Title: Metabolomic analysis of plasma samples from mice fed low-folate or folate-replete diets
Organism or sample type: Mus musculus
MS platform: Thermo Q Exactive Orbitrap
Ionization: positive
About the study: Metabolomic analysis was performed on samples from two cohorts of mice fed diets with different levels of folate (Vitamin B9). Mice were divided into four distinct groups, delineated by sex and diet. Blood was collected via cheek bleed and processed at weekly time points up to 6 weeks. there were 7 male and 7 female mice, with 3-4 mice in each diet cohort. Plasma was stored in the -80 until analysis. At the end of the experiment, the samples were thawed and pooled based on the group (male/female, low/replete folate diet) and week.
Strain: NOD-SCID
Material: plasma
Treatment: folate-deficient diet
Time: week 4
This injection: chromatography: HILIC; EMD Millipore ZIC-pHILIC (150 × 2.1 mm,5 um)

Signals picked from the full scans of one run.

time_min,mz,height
7.64,87.511,2.2e5
7.64,84.081,1.7e5
7.64,400.067,1.5e5
7.66,970.920,8.5e5
7.66,159.157,8.3e5
7.66,968.028,3.4e5
7.66,585.794,1.9e5
7.68,971.140,4.8e5
7.68,84.508,2.5e5
7.68,963.917,2.2e5
7.68,107.049,2.0e5
7.68,136.080,1.9e5
7.68,164.071,1.8e5
7.68,90.066,1.7e5
7.68,844.406,1.6e5
7.68,86.951,1.5e5
7.68,113.035,1.3e5
7.70,204.063,4.8e5
7.70,84.396,3.0e5
7.70,183.078,2.8e5
7.70,854.556,2.4e5
7.70,965.137,1.9e5
7.70,231.124,1.1e5
7.70,80.049,1.1e5
7.72,226.045,9.5e5
7.72,121.065,7.2e5
7.72,764.244,5.7e5
7.72,91.054,5.7e5
7.72,137.060,4.9e5
7.72,875.631,2.9e5
7.72,141.066,2.2e5
7.72,124.039,1.8e5
7.72,137.073,1.7e5
7.72,194.113,1.4e5
7.73,219.134,6.8e5
7.73,223.108,3.0e5
7.73,129.092,2.8e5
7.73,985.643,2.7e5
7.73,892.861,2.5e5
7.73,289.139,2.3e5
7.73,826.832,2.2e5
7.73,129.064,2.1e5
7.73,134.081,1.4e5
7.73,77.038,1.4e5
7.73,126.073,1.2e5
7.73,162.076,1.0e5
7.75,173.082,5.7e5
7.75,144.096,5.2e5
7.75,871.726,4.4e5
7.75,95.049,4.3e5
7.75,852.913,2.9e5
7.75,893.432,2.8e5
7.75,963.692,2.3e5
7.75,182.070,2.2e5
7.75,963.806,2.2e5
7.75,826.546,2.0e5
7.75,260.058,1.9e5
7.75,960.580,1.5e5
7.75,155.071,1.4e5
7.75,437.133,1.4e5
7.75,136.034,1.3e5
7.75,84.620,1.2e5
7.77,969.250,9.0e5
7.77,963.583,3.4e5
7.77,875.130,2.3e5
7.77,801.618,1.1e5
7.79,876.551,2.4e5
7.81,873.229,5.8e5
7.81,190.144,2.4e5
7.81,247.129,1.2e5
7.81,384.120,1.1e5
7.83,873.328,7.9e5
7.83,84.508,2.6e5
7.83,84.396,2.4e5
7.83,876.996,1.9e5
7.83,276.126,1.8e5
7.83,796.523,1.6e5
7.85,875.432,4.9e5
7.85,872.128,3.9e5
7.85,115.050,2.5e5
7.85,274.111,2.0e5
7.85,107.632,1.2e5
7.87,968.139,8.4e5
7.87,871.827,4.5e5
7.87,893.147,3.8e5
7.87,736.399,2.7e5
7.87,180.069,1.4e5
7.87,130.050,1.3e5
7.87,871.560,1.2e5
7.89,971.032,6.4e5
7.89,162.098,5.6e5
7.89,213.094,5.0e5
7.89,144.066,4.9e5
7.89,875.030,3.9e5
7.89,794.209,3.1e5
7.89,971.361,2.8e5
7.89,90.066,1.7e5
7.91,873.527,8.5e5
7.91,194.118,4.1e5
7.91,871.627,3.4e5
7.91,972.588,2.4e5
7.91,133.061,2.0e5
7.91,244.079,1.7e5
7.91,142.086,1.7e5
7.93,161.092,5.6e5
7.93,873.928,5.2e5
7.93,927.574,4.8e5
7.93,123.964,3.4e5
7.93,85.028,2.5e5
7.93,291.119,2.3e5
7.93,405.199,2.3e5
7.93,87.511,2.1e5
7.93,240.096,2.0e5
7.93,128.071,1.7e5
7.93,275.160,1.6e5
7.93,210.899,1.5e5
7.95,970.030,5.7e5
7.95,875.231,4.8e5
7.95,875.331,4.7e5
7.95,893.291,3.8e5
7.95,966.696,2.5e5
7.97,212.087,7.3e5
7.97,162.089,5.4e5
7.97,875.130,5.0e5
7.97,105.954,3.3e5
7.97,322.847,3.2e5
7.97,103.039,2.3e5
7.97,874.785,2.3e5
7.97,161.130,2.2e5
7.97,251.054,1.7e5
7.99,735.395,5.1e5
7.99,872.027,5.1e5
7.99,162.126,4.9e5
7.99,966.803,3.9e5
7.99,893.005,3.8e5
7.99,102.091,3.7e5
7.99,763.869,3.6e5
7.99,966.912,2.9e5
7.99,969.362,2.8e5
7.99,893.578,2.0e5
7.99,896.574,1.9e5
7.99,147.984,1.8e5
7.99,252.049,1.7e5
7.99,231.143,1.3e5
7.99,260.074,1.3e5
8.01,218.114,7.4e5
8.01,871.927,7.2e5
8.01,162.101,5.7e5
8.01,103.955,5.5e5
8.01,121.966,4.6e5
8.01,958.466,3.2e5
8.01,853.079,3.0e5
8.01,834.516,2.6e5
8.01,874.931,2.6e5
8.01,968.027,2.6e5
8.01,391.960,1.7e5
8.01,204.087,1.6e5
8.01,90.066,1.5e5
8.01,198.113,1.4e5
8.03,266.111,5.9e5
8.03,144.102,5.1e5
8.03,870.417,5.0e5
8.03,445.165,3.8e5
8.03,215.139,3.7e5
8.03,128.954,2.9e5
8.03,423.183,2.5e5
8.05,190.119,3.6e5
8.05,362.138,2.7e5
8.05,290.160,2.3e5
8.05,84.396,2.2e5
8.05,100.076,2.0e5
8.07,324.846,4.4e5
8.07,764.370,4.3e5
8.07,301.083,2.9e5
8.07,123.040,2.3e5
8.07,794.300,2.1e5
8.07,827.748,2.1e5
8.07,198.124,1.8e5
8.07,150.058,1.6e5
8.09,794.116,2.1e5
8.09,787.664,1.8e5
8.09,695.368,1.4e5
8.11,315.082,7.1e5
8.11,873.848,3.0e5
8.11,875.630,2.5e5
8.11,552.051,2.3e5
8.11,964.471,2.0e5
8.11,142.134,1.6e5
8.11,192.131,1.1e5
8.11,204.098,1.0e5
8.13,303.118,4.7e5
8.13,971.251,3.4e5
8.13,262.129,2.2e5
8.13,274.187,1.2e5
8.15,892.862,2.5e5
8.15,874.449,1.8e5
8.15,385.128,1.7e5
8.15,277.089,1.5e5
8.17,835.016,2.1e5
8.17,366.116,1.4e5
